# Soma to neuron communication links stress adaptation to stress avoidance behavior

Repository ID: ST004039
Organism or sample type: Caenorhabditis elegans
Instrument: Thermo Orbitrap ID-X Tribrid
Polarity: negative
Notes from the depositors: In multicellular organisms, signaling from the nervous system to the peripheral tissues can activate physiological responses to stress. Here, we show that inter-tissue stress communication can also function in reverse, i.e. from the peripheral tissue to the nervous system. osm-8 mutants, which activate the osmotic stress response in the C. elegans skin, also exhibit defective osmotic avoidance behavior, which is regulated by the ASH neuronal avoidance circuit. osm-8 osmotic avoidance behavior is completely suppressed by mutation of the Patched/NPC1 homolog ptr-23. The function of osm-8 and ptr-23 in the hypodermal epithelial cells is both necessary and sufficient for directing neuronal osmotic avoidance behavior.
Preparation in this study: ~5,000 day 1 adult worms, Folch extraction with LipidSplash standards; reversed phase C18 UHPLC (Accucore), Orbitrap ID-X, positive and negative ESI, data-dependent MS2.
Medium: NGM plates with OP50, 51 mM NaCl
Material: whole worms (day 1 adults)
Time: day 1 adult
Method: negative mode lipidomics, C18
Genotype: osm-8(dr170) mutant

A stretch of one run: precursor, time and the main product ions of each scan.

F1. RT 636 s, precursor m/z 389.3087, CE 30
59.0137	100
87.0088	9
92.0678	6
114.9888	5

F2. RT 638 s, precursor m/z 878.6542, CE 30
301.2172	100
295.2643	84
141.0168	63
804.5558	30
257.2269	18
722.6224	12
520.3447	9
302.2212	8
805.5557	8
224.0696	6
296.2693	5
168.0430	5

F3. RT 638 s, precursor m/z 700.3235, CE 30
267.2337	100
281.2495	78
251.2017	60
253.2173	42
239.2015	32
654.6717	27
279.2306	21
269.2502	20
231.1137	18
186.1393	18
383.4142	16

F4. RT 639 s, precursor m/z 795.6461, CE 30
722.6168	100
168.0430	23
721.6110	17

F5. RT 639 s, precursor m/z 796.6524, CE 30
722.6166	100
168.0431	23
723.6200	13

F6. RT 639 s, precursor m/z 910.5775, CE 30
141.0169	100
279.2343	5

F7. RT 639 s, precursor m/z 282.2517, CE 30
282.2516	100
99.0453	8
67.0219	7
54.9449	6
95.9669	6

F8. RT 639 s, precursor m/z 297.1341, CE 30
297.2433	100
297.2807	13
297.2031	7
297.1733	7

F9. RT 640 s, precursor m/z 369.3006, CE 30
369.3040	100
59.0140	58
53.1475	23
353.0837	23
61.2341	21
52.5269	21
53.3248	20

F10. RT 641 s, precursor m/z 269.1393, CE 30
72.9930	100
269.1384	94

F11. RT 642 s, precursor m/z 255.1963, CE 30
255.1965	100
87.0087	15

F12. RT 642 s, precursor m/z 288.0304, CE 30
59.0138	100
227.9735	16
203.9729	13
185.9631	5
228.9815	4

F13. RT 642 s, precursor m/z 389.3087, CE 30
59.0138	100
87.9436	6
61.9881	6
121.9692	5

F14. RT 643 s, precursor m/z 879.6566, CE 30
141.0167	100
301.2174	67
302.2212	50
296.2662	41
295.2649	40
805.5632	35
723.6203	17
257.2283	14
142.0201	10
168.0442	9
96.9893	8
494.5037	8

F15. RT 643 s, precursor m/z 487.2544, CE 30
59.0138	100
143.0717	52
87.0091	42
271.9324	36
215.7735	35
455.6869	34
210.1957	32
282.3098	32

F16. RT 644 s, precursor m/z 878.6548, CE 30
301.2173	100
141.0169	75
295.2641	71
804.5526	29
722.6161	24
257.2268	22
168.0437	11
520.3394	11
302.2210	9
805.5547	8
296.2697	7
282.7956	5
241.2159	5
598.1315	4

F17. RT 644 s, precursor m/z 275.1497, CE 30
59.0140	100
275.1519	94
143.0715	63
99.0453	40
62.0189	31

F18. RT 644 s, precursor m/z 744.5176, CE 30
281.2487	100
744.5087	52
267.2327	49
255.2337	22
269.2498	21
282.2507	18
241.2166	9
278.8185	8
471.4672	7

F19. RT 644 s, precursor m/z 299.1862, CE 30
299.1900	100
59.0138	75
217.0025	48
87.0087	35
97.0661	31

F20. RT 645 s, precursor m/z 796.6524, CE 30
722.6165	100
168.0431	23
723.6202	13

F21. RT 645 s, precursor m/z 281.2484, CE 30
281.2485	100
59.2417	1

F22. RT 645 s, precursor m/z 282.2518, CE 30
282.2517	100
248.1465	8
99.0454	8
108.9756	7
54.9812	7

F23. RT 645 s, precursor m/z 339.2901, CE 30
339.2876	100
59.0135	13
164.1743	8

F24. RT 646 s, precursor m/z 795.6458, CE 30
722.6162	100
168.0431	25
721.6093	22
277.2176	5
722.7787	4

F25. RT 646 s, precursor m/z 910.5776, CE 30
141.0170	100
412.4863	15
619.8668	15
320.2606	14

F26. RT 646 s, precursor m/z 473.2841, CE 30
473.2826	100
59.0139	34
87.0090	8
213.8119	7
97.0658	6

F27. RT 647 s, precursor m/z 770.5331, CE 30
281.2486	100
770.5363	18
282.2533	4

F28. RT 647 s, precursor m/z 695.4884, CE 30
96.0654	100
76.3123	95
91.3715	91

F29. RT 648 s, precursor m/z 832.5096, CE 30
301.2172	100
269.2483	54
750.5065	28
466.3003	14
257.2279	12
302.2220	9

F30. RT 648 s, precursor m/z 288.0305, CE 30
59.0138	100
227.9730	14
203.9735	14

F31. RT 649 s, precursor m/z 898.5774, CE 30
141.0168	100
281.2495	5
253.2192	5
492.8102	4
138.1079	4

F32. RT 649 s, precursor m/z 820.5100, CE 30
277.2175	100
281.2481	53
738.5091	23
254.2204	10
253.2192	9
282.2512	9
278.2219	8
255.2224	7
118.0038	7
119.8603	7
125.9748	7

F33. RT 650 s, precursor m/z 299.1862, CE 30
299.1888	100
87.0089	82
217.0034	67
59.0137	58
57.0345	30
113.0608	29
247.2089	28
158.1128	25

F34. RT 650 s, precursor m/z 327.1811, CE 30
59.0138	100

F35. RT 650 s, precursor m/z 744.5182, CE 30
253.2164	100
267.2335	97
281.2497	88
254.2200	60
282.2531	54
744.5229	51
255.2262	21
97.0275	20
430.1946	20
283.2572	20
101.0312	19

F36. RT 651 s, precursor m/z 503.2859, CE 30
59.0140	100
113.0609	41
97.0662	39
107.9250	35
100.0354	35
261.1032	33
265.8582	31

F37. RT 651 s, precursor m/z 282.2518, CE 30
282.2517	100
171.3623	7
78.3250	7
83.7470	7
56.2213	7
111.7523	7
102.2189	6

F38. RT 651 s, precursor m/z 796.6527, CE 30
722.6173	100
168.0434	18
723.6212	7
132.1197	6
600.8106	5
280.2188	5
584.7343	5

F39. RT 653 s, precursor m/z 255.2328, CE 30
255.2325	100
87.0086	1

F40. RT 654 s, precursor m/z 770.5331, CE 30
281.2488	100
770.5388	18
762.3705	16
342.0035	12

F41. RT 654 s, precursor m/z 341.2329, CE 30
341.2304	100
59.0140	39
87.0089	33
105.1144	26
313.0115	21
91.0357	20
321.2804	19

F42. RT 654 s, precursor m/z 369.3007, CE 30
127.3561	100
77.6591	96
52.6231	83

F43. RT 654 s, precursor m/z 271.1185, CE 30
271.1205	100
59.0139	62
227.1302	40
73.0295	27
166.9183	20

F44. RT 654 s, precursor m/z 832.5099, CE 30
301.2172	100
269.2482	54
750.5091	31
257.2263	18
466.2945	15
302.2194	5
196.0376	5
140.0118	4
269.2813	4

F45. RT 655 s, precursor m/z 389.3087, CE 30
59.0138	100
87.0091	10
329.1598	6
57.0347	4

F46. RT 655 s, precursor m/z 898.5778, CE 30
141.0169	100
326.1689	10
792.1039	9
716.3920	9
159.8085	9
296.2759	8

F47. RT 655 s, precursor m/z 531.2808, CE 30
59.0139	100
491.4497	42
339.8344	41
61.9885	38
87.0089	37
113.0613	35

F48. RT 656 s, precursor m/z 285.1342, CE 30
59.0139	100
285.1357	63

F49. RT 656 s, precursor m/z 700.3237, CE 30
251.2014	100
267.2328	91
253.2185	47
281.2497	43
265.2183	43
269.2493	32
312.2898	31
282.2532	14
466.2982	13
441.0901	11
120.1568	11
528.4365	11

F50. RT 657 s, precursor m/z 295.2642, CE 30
295.2654	100
119.0349	15
213.0771	15
150.0847	14
129.0323	13
249.7794	13
84.9083	13

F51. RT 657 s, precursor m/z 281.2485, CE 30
281.2486	100
237.1865	1

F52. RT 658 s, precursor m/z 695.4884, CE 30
311.7214	100
164.4251	98
142.5886	95
630.3345	94

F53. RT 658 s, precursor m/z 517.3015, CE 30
59.0138	100
87.0087	39
74.0559	33
272.6295	31

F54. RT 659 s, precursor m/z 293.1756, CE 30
193.1607	100
249.1868	66
293.1781	65
148.1509	30
50.0373	28

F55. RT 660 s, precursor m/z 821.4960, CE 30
303.2314	100
304.2355	86
91.9650	67
230.9421	66

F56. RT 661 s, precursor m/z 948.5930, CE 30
141.0168	100
882.1754	6
519.0527	5
543.3878	5

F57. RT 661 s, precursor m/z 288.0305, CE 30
59.0138	100
227.9728	15
203.9734	11

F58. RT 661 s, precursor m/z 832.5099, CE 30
301.2187	100
195.9858	93
137.1649	93
108.9769	80

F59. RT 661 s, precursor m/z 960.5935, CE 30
141.0169	100
301.2190	5

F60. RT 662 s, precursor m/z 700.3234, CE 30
267.2334	100
281.2484	88
253.2164	48
282.2529	40
312.2906	33
251.2021	24
269.2514	15
266.0244	11
403.4173	10
105.9617	10
